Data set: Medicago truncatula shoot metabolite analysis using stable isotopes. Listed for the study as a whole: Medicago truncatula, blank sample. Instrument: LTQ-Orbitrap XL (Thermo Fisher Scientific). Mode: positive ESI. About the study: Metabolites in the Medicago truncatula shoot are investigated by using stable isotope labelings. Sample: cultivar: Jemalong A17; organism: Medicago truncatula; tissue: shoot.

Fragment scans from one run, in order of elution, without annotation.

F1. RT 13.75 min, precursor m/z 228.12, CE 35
<mz_values>182.25 183.13 184.13 212.21 213.14</mz_values>
<intensity_values>1 30 7 100 3</intensity_values>

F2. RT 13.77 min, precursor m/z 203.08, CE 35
<mz_values>157.15 185.18</mz_values>
<intensity_values>100 3</intensity_values>

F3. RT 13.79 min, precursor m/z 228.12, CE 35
<mz_values>182.31 183.17 184.25 212.13 213.12</mz_values>
<intensity_values>1 31 7 100 3</intensity_values>

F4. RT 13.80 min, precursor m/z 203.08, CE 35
<mz_values>157.13 185.12</mz_values>
<intensity_values>100 3</intensity_values>

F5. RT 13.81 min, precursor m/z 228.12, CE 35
<mz_values>183.16 184.17 212.13 213.14</mz_values>
<intensity_values>32 8 100 3</intensity_values>

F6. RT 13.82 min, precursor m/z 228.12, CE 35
<mz_values>182.11 183.15 211.16 212.12</mz_values>
<intensity_values>24 10 100 2</intensity_values>

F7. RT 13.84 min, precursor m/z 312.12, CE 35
<mz_values>126.05 144.05 145.07</mz_values>
<intensity_values>1 100 2</intensity_values>

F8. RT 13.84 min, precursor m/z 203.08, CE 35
<mz_values>157.12 185.11</mz_values>
<intensity_values>100 4</intensity_values>

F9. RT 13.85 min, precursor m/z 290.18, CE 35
<mz_values>89.98 150.06 168.05 169.09 237.99 239.06 246.26 246.97 256.17 257.00 264.20 274.15 275.08 277.29</mz_values>
<intensity_values>2 2 5 4 3 100 2 2 2 5 2 10 10 3</intensity_values>

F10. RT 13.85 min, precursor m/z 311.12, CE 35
<mz_values>125.97 144.07 145.19 293.16</mz_values>
<intensity_values>1 100 2 2</intensity_values>

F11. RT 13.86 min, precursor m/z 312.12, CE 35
<mz_values>125.96 144.07 145.04</mz_values>
<intensity_values>1 100 7</intensity_values>

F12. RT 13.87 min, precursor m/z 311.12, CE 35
<mz_values>126.10 144.05 145.10</mz_values>
<intensity_values>1 100 2</intensity_values>
